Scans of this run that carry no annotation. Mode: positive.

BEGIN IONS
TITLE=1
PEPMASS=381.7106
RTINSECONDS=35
136.0747 100
215.1395 23
129.1023 21
181.0982 16
240.1341 14
91.0529 12
147.0439 10
137.0808 10
239.1508 9
84.0798 8
119.0481 8
292.1271 7
373.1973 7
84.0453 5
364.6823 5
275.1008 5
101.0688 4
128.0814 4
257.1613 4
END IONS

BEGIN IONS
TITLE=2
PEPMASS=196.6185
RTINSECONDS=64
136.0867 100
110.0726 79
174.9725 73
139.0834 49
156.9653 47
153.0361 46
83.0644 41
112.1186 37
122.0974 36
153.0642 35
87.0963 31
109.0719 31
98.0525 30
116.0604 30
110.0063 28
144.9567 28
86.9928 27
121.0759 26
134.0716 26
169.1490 26
137.0886 25
116.9691 22
125.9848 22
122.0774 21
178.0974 21
158.0209 20
121.0983 19
154.0757 17
END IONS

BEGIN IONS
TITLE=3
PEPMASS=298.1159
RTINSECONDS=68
298.1126 100
110.0700 13
136.0757 13
120.0774 11
259.0022 11
115.0579 11
257.1199 10
226.0645 10
112.0813 9
261.1049 9
241.0089 9
285.1358 9
139.0571 8
210.0874 8
234.0878 8
235.1225 8
245.1792 8
249.0539 8
169.0589 8
178.0633 7
140.1077 7
95.0488 6
129.1002 6
158.1020 6
191.0822 6
149.0704 6
153.1050 6
189.1141 6
END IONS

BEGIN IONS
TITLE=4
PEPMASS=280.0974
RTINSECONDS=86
280.0992 100
107.0494 36
261.1236 33
108.0522 14
271.0973 14
181.0313 12
262.1265 12
193.0179 11
183.0302 11
234.1255 11
114.0712 10
211.0244 10
217.0972 9
99.0446 9
190.0735 8
154.0482 8
197.1398 8
163.0061 8
215.1174 8
229.0489 8
248.1611 8
117.0749 7
145.0847 7
175.0061 7
187.0134 7
83.0205 7
204.0598 7
207.0643 7
END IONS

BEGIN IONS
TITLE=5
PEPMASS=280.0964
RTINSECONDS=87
280.0950 100
261.1262 97
136.0754 51
179.0041 47
149.0205 36
219.1142 34
84.9597 32
262.1246 32
212.0604 29
251.0372 29
128.0484 28
199.0464 28
154.0745 27
155.0611 25
163.0106 25
124.0089 24
147.0411 24
123.9707 23
120.0797 22
175.1085 22
217.1009 22
152.0592 22
135.1198 20
227.0244 20
107.0494 19
115.0750 19
201.0237 19
99.9707 18
END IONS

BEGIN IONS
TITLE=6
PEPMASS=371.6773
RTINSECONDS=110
136.0751 100
320.1693 20
233.1315 20
285.1599 16
261.9718 15
129.1131 14
275.1501 13
275.9583 13
292.1813 13
335.0195 13
195.1441 12
276.1495 12
197.1159 12
204.0735 12
137.0608 11
154.0726 11
215.0726 11
122.0676 11
325.0409 11
305.1187 10
183.1114 10
119.0477 9
148.0873 9
177.0063 9
196.9859 9
201.1014 9
278.9552 9
312.6686 9
END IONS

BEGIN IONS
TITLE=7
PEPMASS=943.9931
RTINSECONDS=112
943.9965 100
677.8740 10
811.3815 10
217.1264 8
499.0776 7
384.6567 6
397.3239 6
620.7628 6
384.9239 6
340.0699 6
271.9443 6
305.0879 6
272.0992 5
566.6753 5
659.8754 5
705.8411 5
706.4100 5
726.5544 5
783.5616 5
789.8907 5
404.9568 5
410.4399 5
481.9191 5
563.6483 5
652.5865 5
347.9099 5
363.0985 5
676.8081 5
END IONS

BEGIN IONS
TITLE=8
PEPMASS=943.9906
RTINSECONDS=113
943.9880 100
815.2877 10
536.0853 9
516.9700 8
284.8663 8
437.1806 8
678.3857 8
371.7017 7
730.5337 7
745.1796 7
712.5077 7
729.9344 7
594.5052 6
609.3058 6
711.8484 6
417.3919 6
431.1747 6
905.0168 6
224.0122 5
259.1147 5
694.9462 5
814.6105 5
426.2100 5
644.9866 5
673.6021 5
678.9573 5
689.6844 5
510.2332 4
END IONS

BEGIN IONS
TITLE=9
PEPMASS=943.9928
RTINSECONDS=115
943.9866 100
678.8782 13
929.0486 9
506.8115 8
697.3012 8
412.8781 8
658.0930 8
204.0507 7
837.0754 7
544.1897 7
211.0907 7
502.6874 7
601.4916 7
611.9058 7
745.0635 7
454.2964 6
677.6563 6
341.1762 6
494.3470 6
702.0718 6
582.7821 5
290.9525 5
649.9043 5
698.4787 5
790.2370 5
421.1337 5
606.1167 5
437.1304 5
END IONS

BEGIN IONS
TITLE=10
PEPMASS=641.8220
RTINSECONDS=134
314.1706 100
641.8231 76
217.1179 39
269.1058 31
485.2390 19
397.1653 18
110.0711 15
235.1175 12
533.7686 11
315.1748 10
485.7426 10
534.2670 10
266.1238 10
207.1234 9
363.1773 8
166.0600 8
241.1122 7
302.1441 6
101.0717 6
524.3046 6
155.0924 5
380.1693 5
391.1723 5
294.1184 5
267.1276 5
84.0446 5
270.1117 5
248.1111 5
END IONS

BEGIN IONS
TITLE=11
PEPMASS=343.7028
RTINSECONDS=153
229.1543 100
214.1298 33
142.0973 33
156.0947 16
169.1082 15
230.1572 14
186.1346 12
112.0865 10
120.0802 10
311.1816 9
127.0864 9
197.1035 8
155.0809 6
157.1080 5
183.1490 5
217.1326 4
END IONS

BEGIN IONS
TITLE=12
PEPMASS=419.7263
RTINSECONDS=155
230.1132 100
337.2232 34
365.2174 31
217.1337 22
155.0813 21
399.2040 13
183.1495 12
245.1289 11
213.0870 11
252.1344 11
231.1163 9
127.0855 9
338.2242 7
120.0795 7
86.0961 6
133.0605 6
366.2210 6
END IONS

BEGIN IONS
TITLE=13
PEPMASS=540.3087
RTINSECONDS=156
215.1390 100
200.1391 64
86.0961 26
228.1337 18
155.1177 16
183.1480 15
216.1423 12
417.7393 11
141.1020 11
211.1437 9
316.1873 8
308.1963 8
409.2425 7
183.1138 6
201.1407 6
294.1825 6
537.2987 6
195.1120 5
391.2350 5
98.0594 5
418.2390 4
END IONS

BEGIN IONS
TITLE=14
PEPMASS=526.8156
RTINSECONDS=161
229.1543 100
127.0859 24
155.0809 21
425.2090 20
302.1506 10
425.7107 9
376.2234 9
230.1579 8
120.0807 8
441.7623 7
171.1492 5
284.1391 4
86.0948 4
399.2010 4
END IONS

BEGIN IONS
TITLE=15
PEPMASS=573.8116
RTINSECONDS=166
474.7438 100
475.2449 50
171.1486 17
475.7477 11
199.1428 10
215.1394 5
426.2170 5
END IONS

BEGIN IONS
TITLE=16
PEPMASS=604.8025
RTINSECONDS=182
230.1140 100
343.1667 24
337.2201 22
209.1270 20
86.0976 19
244.0975 19
365.2218 18
231.1139 18
182.1159 17
183.1458 16
315.1737 15
468.2120 15
602.3561 14
180.1050 12
360.1925 11
116.0744 11
326.2018 11
155.0843 10
130.0638 10
346.1741 10
244.1302 9
362.2068 9
154.1205 9
344.1721 9
601.2640 8
245.1157 8
587.2673 8
228.1039 7
END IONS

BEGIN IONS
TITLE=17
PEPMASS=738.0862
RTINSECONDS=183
344.1819 100
120.0804 32
86.0977 26
230.1127 26
197.1272 25
226.1566 23
244.1278 22
245.1169 22
583.3184 20
638.3505 20
169.1334 19
391.2276 19
734.8937 18
472.2838 17
227.1026 15
195.1126 14
199.1059 14
211.1433 13
594.3488 13
183.1482 13
427.2711 13
342.1828 12
245.1449 12
455.2694 10
223.1921 10
593.8379 10
127.0513 10
369.2113 10
END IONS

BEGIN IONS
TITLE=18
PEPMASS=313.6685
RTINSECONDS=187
273.1342 100
178.0612 79
116.0688 69
301.1303 45
206.0543 37
160.0508 19
188.0437 18
86.0948 16
302.1353 12
183.1475 11
274.1346 11
205.0737 9
231.0859 8
277.2151 6
179.0660 6
200.1662 5
123.0822 5
87.0978 4
132.0626 4
86.0004 4
END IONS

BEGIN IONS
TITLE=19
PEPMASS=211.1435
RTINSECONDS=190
211.1403 100
86.0931 18
171.0521 13
143.0522 11
153.0539 9
165.1043 9
184.1429 9
149.0104 8
166.1078 8
135.0770 7
138.1269 7
END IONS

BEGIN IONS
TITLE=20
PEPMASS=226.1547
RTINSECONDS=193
226.1522 100
103.0370 13
125.0455 11
142.0871 11
162.0119 11
163.0219 11
221.1116 11
131.0047 10
107.0874 10
166.1385 10
192.9457 10
191.1073 9
156.0761 8
115.0366 7
217.8506 7
116.0692 6
154.0254 6
163.1483 5
END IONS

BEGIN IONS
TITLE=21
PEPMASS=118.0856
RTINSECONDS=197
118.0866 100
78.9833 7
END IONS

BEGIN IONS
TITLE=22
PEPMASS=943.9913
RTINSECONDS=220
943.9941 100
439.3517 16
869.4277 15
702.5220 13
363.0376 12
129.0567 12
406.9282 11
590.7415 11
133.1054 11
159.0221 11
120.0804 10
220.1758 10
378.3473 10
588.0739 10
434.9698 10
661.2914 10
684.7838 10
711.3940 10
553.2691 10
338.8979 9
353.1113 9
582.2249 9
617.2124 9
689.6727 9
133.9822 9
183.1463 9
775.0625 9
135.0345 9
END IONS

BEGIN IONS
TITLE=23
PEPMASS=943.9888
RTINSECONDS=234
943.9915 100
465.9306 15
744.9467 14
460.0211 13
120.9847 13
418.1347 12
941.4698 12
499.6640 10
794.2642 10
383.8121 10
245.1223 9
390.2411 9
773.3316 9
315.9649 9
374.8037 9
187.1107 9
533.4664 9
836.7526 9
386.8335 7
601.0363 7
775.8743 7
860.3661 7
722.3251 7
776.3860 7
557.2313 7
640.6681 7
738.5062 7
300.8801 6
END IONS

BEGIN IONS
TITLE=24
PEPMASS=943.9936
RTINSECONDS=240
943.9919 100
368.9605 11
446.5181 10
152.8976 10
852.0460 8
300.0721 8
223.1403 8
420.2913 8
295.1281 7
301.9727 7
454.8097 7
205.0061 7
157.0939 7
470.5359 6
579.0726 6
841.8074 6
912.3272 6
722.9854 6
213.8508 5
380.8927 5
506.7993 5
726.9688 5
762.2418 5
801.7191 5
212.8945 5
309.7964 5
312.0683 5
325.1882 5
END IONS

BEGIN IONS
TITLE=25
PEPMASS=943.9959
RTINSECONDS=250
943.9858 100
447.1882 15
722.7657 15
810.4530 15
578.1945 14
305.1320 13
362.9147 13
560.7285 13
740.7516 13
433.9110 12
614.9592 12
521.7568 11
800.4525 11
480.1928 11
749.0243 11
536.4332 10
545.8874 10
921.2206 10
404.2314 10
756.7945 10
391.9773 9
488.7429 9
724.1610 9
737.5154 9
738.6975 9
780.8841 9
812.7452 9
151.0067 9
END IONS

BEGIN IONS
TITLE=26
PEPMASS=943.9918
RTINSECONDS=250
943.9892 100
242.9333 9
245.0850 8
183.9970 8
709.4614 8
725.8372 8
843.4108 8
292.7931 7
670.8217 7
334.1079 7
369.7968 7
458.9004 7
807.2560 7
157.9654 7
316.7590 7
693.3517 7
898.9318 7
649.7999 6
659.8220 6
350.9879 6
595.8315 6
642.4069 6
763.6917 6
280.8898 6
334.1970 6
351.9116 6
522.7930 6
614.9939 6
END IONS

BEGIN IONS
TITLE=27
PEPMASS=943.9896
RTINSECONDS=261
943.9968 100
237.1047 15
267.0928 13
505.4000 13
352.0823 12
233.1206 12
470.8141 12
533.2189 12
296.8947 11
304.1086 10
389.9693 10
396.0062 10
203.0049 10
599.8082 10
813.3002 10
141.0020 9
190.9868 9
443.9587 9
899.7997 9
217.8642 9
330.0349 9
732.7497 9
829.0084 9
329.0536 8
465.7141 8
645.2911 8
789.9783 8
648.9332 8
END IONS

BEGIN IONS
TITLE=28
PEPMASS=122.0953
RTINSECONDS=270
105.0705 100
122.0976 26
113.9630 14
106.0280 8
103.0515 7
106.9443 6
99.9465 4
END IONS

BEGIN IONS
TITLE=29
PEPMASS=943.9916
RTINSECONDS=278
943.9877 100
140.0720 11
377.6649 10
890.0255 10
441.3828 10
468.1786 10
447.0729 10
519.8010 10
807.8447 9
341.1963 9
843.8149 9
535.9276 9
107.9661 8
533.8488 8
578.6896 8
768.7031 8
720.9291 8
115.0362 8
575.9398 8
748.5731 8
835.7838 8
175.0330 7
513.7088 7
563.7199 7
800.9250 7
234.9798 7
278.9127 7
404.7801 7
END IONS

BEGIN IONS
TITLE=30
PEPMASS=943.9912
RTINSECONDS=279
943.9932 100
637.9251 13
844.9662 12
438.9747 11
403.9939 11
321.2030 10
488.7222 10
251.0372 10
230.1112 9
718.1479 9
803.8481 9
442.8680 8
460.6579 8
641.6128 8
798.5372 8
153.1364 8
621.0025 8
462.8724 7
788.9190 7
202.0119 7
594.9189 7
598.6211 7
639.8359 7
762.2711 7
132.9288 6
230.0763 6
232.7378 6
400.9033 6
END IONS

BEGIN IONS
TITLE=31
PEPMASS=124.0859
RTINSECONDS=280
124.0851 100
84.9605 17
94.0233 13
105.0652 13
106.0753 12
83.9744 10
90.9473 10
82.0605 5
END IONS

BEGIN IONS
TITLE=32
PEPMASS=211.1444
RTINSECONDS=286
211.1407 100
99.0636 16
84.9605 16
177.0183 11
196.9799 11
137.1366 10
143.0010 10
143.9962 10
185.1730 10
186.9902 9
187.9579 9
97.0638 8
184.1431 8
98.0608 7
125.9865 7
131.9305 7
111.0453 7
172.9525 7
149.0140 7
86.0971 6
125.0330 6
197.9993 4
END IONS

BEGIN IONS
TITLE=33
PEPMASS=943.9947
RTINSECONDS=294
943.9990 100
249.0197 12
445.9301 12
491.1060 12
664.3934 11
852.9834 11
82.9430 10
286.8946 10
626.7468 10
248.9195 9
487.8194 9
189.0863 8
710.4780 8
80.9473 8
216.9563 8
377.9032 8
579.8069 8
721.6876 8
553.6567 8
599.2463 8
739.8356 8
236.8674 7
482.8283 7
483.1950 7
703.3976 7
282.0328 7
423.2097 7
750.9905 7
END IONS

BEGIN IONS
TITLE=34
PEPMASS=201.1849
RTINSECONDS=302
201.1864 100
89.0577 26
97.9913 22
167.1045 14
95.0910 10
103.0809 10
161.0874 10
150.0980 10
176.1096 10
139.0391 9
111.0791 9
183.1352 9
117.0877 8
147.0888 8
146.9624 8
183.1788 7
177.9500 6
163.1397 6
87.0413 5
END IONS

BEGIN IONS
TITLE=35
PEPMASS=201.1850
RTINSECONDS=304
201.1867 100
89.0587 39
103.0762 33
95.0862 14
83.0853 12
117.0933 11
97.0645 9
97.1009 8
131.1072 8
183.1730 7
81.0672 7
123.1168 6
96.0901 5
117.0736 5
135.1031 4
83.0488 4
163.1486 4
84.0918 3
109.1006 3
132.1244 3
136.0031 3
121.0870 2
135.0732 2
158.0572 2
168.0985 2
104.0802 2
177.1084 2
110.1035 2
END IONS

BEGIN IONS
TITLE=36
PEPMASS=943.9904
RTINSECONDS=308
943.9857 100
80.9468 25
384.1241 18
277.9976 15
580.3509 15
521.7512 14
158.9572 14
203.0251 14
155.1157 13
263.8859 13
766.9657 13
869.4918 13
336.8390 13
427.4671 13
435.0070 13
247.0050 11
530.6636 11
604.7507 11
703.7524 10
308.8700 10
368.7953 10
526.3342 9
700.9646 9
702.7871 9
431.0119 9
632.7448 9
329.0215 8
666.9257 8
END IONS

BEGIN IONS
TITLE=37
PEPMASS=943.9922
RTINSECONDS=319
943.9949 100
430.5077 11
396.9884 11
211.8902 9
338.7851 8
852.8535 8
596.7947 8
599.0261 8
220.0221 7
787.3011 7
344.0740 7
868.3652 7
369.8326 6
718.7204 6
321.9497 6
496.1054 6
632.7326 6
635.9712 6
706.8593 6
721.9993 6
341.9971 6
708.2402 6
876.4709 6
935.2602 6
941.4549 6
233.1237 6
353.2840 6
374.7758 6
END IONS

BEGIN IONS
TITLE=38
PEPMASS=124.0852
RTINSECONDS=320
124.0862 100
84.9597 11
89.9408 9
97.0735 9
102.9663 8
84.0307 6
79.9454 4
113.9645 4
END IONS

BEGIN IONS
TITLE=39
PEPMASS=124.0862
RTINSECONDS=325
124.0871 100
84.9550 6
END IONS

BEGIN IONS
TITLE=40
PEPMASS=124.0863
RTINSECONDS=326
124.0847 100
106.0755 13
83.0594 7
105.0318 7
END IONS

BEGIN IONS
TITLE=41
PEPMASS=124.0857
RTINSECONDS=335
124.0860 100
102.9692 9
96.0595 6
84.9606 5
106.0582 4
106.0759 4
END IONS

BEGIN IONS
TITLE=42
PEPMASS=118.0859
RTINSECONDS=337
118.0841 100
96.9930 13
76.9327 9
106.0338 5
94.9437 5
END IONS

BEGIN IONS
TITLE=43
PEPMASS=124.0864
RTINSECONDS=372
124.0881 100
97.0276 5
113.9629 4
83.0604 4
116.9712 4
END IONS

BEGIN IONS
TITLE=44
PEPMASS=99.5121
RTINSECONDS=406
97.0100 100
88.0048 54
76.9321 12
83.9936 10
89.0038 9
92.9518 5
END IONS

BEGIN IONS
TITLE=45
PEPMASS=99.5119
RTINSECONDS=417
97.0095 100
98.0015 26
89.0012 22
88.0035 13
END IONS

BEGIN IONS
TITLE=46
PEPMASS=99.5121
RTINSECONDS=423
97.0087 100
88.0036 26
END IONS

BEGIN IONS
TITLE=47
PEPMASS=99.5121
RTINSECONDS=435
97.0092 100
88.0044 46
98.0058 23
96.0099 12
97.0299 10
92.9525 9
74.9320 4
END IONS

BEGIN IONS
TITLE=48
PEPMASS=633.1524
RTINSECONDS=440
633.1507 100
373.1008 11
300.0636 8
218.0945 6
287.0494 6
275.0984 6
395.1126 6
383.3222 5
130.0463 5
258.9082 5
418.9211 5
225.0361 5
285.7867 5
301.0576 5
574.6428 5
372.1116 4
451.7395 4
530.9302 4
581.1783 4
346.2427 4
408.8206 4
342.7893 4
631.4365 3
289.0756 3
336.0566 3
371.0994 3
554.8612 3
299.7974 3
END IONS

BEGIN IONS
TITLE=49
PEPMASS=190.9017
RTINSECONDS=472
149.9241 100
190.8984 87
150.0302 85
113.0597 82
167.9561 79
176.0768 79
138.0945 74
109.9335 72
83.0863 69
149.0736 67
132.0769 64
173.0998 64
111.0794 62
107.0613 59
130.0481 59
150.0814 51
154.9866 51
161.0972 51
150.0997 49
108.9029 46
131.9597 46
147.0906 46
154.9259 46
121.9592 44
183.1042 44
134.0551 41
135.9705 41
104.0084 36
END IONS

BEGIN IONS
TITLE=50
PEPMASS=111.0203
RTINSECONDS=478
97.0097 100
88.0035 52
106.0143 51
98.0076 16
109.0175 15
89.0020 13
78.9987 11
100.0113 10
93.0003 8
91.0074 6
111.0188 4
101.0103 4
END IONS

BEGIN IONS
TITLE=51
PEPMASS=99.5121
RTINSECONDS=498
97.0103 100
88.0033 17
88.0352 9
79.0004 9
98.0073 6
83.0219 5
END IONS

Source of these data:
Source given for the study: Homo sapiens
Mass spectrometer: maXis
Sample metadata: method: C18 reverse phase, positive ESI, maXis Impact HD; strain: Lachnospiraceae sp. 7 1 58FAA; setting: anaerobic; extract: SPE, 100% methanol elution; medium: tryptic soy broth; material: culture supernatant
Study: HMP cultures full set
Tags: bacteria, cultures, gut
